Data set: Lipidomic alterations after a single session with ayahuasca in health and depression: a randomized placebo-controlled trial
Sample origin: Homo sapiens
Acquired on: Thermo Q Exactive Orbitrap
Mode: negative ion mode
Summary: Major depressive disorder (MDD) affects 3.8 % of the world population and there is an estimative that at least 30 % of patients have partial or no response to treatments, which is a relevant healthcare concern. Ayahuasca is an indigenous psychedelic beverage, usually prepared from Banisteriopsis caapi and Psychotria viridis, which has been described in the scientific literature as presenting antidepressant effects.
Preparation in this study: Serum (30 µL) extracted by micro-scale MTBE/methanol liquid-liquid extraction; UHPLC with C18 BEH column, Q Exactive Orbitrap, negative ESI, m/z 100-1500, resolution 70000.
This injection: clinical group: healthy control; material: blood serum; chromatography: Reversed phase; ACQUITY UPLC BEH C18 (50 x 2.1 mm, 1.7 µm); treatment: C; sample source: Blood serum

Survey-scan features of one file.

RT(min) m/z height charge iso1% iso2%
3.41 216.9888 2.1e5 - - -
3.41 216.9191 2.0e5 - - -
3.41 336.9516 1.7e5 - - -
3.41 194.9280 1.2e5 - - -
3.41 470.8849 1.1e5 - - -
3.41 159.0148 1.0e5 - - -
3.41 490.8729 1.0e5 - - -
3.41 550.8394 9.6e4 - - -
3.41 523.0205 9.4e4 - - -
3.41 189.9794 9.3e4 - - -
3.41 477.9858 8.9e4 - - -
3.41 418.9546 6.4e4 - - -
3.42 361.0112 3.0e5 - - -
3.42 517.0036 2.7e5 1 25 -
3.42 400.9981 2.6e5 1 22 30
3.42 157.0355 1.8e5 - - -
3.42 176.9809 1.8e5 - - -
3.42 434.9319 1.4e5 - - -
3.42 428.9147 1.3e5 - - -
3.42 392.8926 1.2e5 - - -
3.42 501.0260 1.1e5 - - -
3.42 211.9312 1.0e5 - - -
3.42 301.0265 9.7e4 - - -
3.42 376.9964 8.0e4 - - -
3.42 529.8512 7.6e4 - - -
3.43 314.9156 2.7e5 1 35 -
3.43 365.0313 2.7e5 - - -
3.43 344.9988 2.5e5 - - -
3.43 472.9166 9.5e4 - - -
3.43 401.2179 8.4e4 - - -
3.43 353.9293 7.7e4 - - -
3.43 345.1551 7.4e4 - - -
3.45 441.0176 3.8e5 1 31 -
3.45 343.0369 3.6e5 1 35 26
3.45 360.9765 3.5e5 - - -
3.45 379.0035 3.2e5 - - -
3.45 538.9981 2.4e5 - - -
3.45 314.9802 2.2e5 - - -
3.45 269.0130 1.9e5 - - -
3.45 380.0050 1.5e5 - - -
3.45 452.2941 8.3e4 - - -
3.45 229.0446 7.8e4 - - -
3.45 335.8964 6.6e4 - - -
3.45 141.0557 6.4e4 - - -
3.46 318.9949 3.9e5 1 22 -
3.46 284.0299 3.4e5 - - -
3.46 476.9845 3.2e5 - - -
3.46 217.0888 2.1e5 - - -
3.46 614.9840 1.9e5 - - -
3.46 330.9469 1.6e5 - - -
3.46 568.9477 1.3e5 - - -
3.46 125.9000 1.3e5 - - -
3.46 599.0062 1.1e5 - - -
3.46 414.8723 9.8e4 - - -
3.46 184.0101 9.6e4 - - -
3.46 238.9958 9.3e4 - - -
3.46 197.0202 7.6e4 - - -
3.46 445.2439 6.4e4 - - -
3.46 444.2619 6.4e4 - - -
3.46 188.0051 6.4e4 - - -
3.47 204.0263 2.5e5 - - -
3.47 378.9848 1.6e5 - - -
3.47 194.9816 1.0e5 - - -
3.47 316.9121 1.0e5 - - -
3.47 494.9401 8.5e4 - - -
3.47 357.9746 7.9e4 - - -
3.47 472.9689 6.9e4 - - -
3.47 274.8793 6.5e4 - - -
3.48 287.9114 3.7e5 - - -
3.48 174.9923 3.6e5 - - -
3.48 264.9461 2.2e5 - - -
3.48 201.0349 1.5e5 - - -
3.48 146.9711 1.1e5 - - -
3.48 178.9781 9.6e4 - - -
3.48 118.0411 9.4e4 - - -
3.48 425.0400 7.8e4 - - -
3.48 478.9837 7.4e4 - - -
3.50 348.8754 2.1e5 - - -
3.50 230.9344 1.1e5 - - -
3.50 309.0317 8.5e4 - - -
3.51 217.0117 3.9e5 - - -
3.51 194.9556 2.3e5 - - -
3.51 222.9764 1.3e5 - - -
3.51 301.0105 1.2e5 - - -
3.51 317.1604 7.7e4 - - -
3.51 257.9456 7.6e4 - - -
3.51 201.1015 6.7e4 - - -
3.52 412.9373 8.8e4 - - -
3.52 357.1918 8.0e4 - - -
3.52 364.9869 6.6e4 - - -
3.53 366.8857 3.6e5 - - -
3.53 451.8750 1.5e5 - - -
3.53 225.1133 7.6e4 - - -
3.54 216.9818 6.3e4 - - -
3.56 206.9804 8.6e4 - - -
3.56 426.8526 6.5e4 - - -
3.56 215.1651 6.4e4 - - -
3.57 330.8926 3.0e5 - - -
3.57 203.9826 1.4e5 - - -
3.57 290.9058 1.1e5 - - -
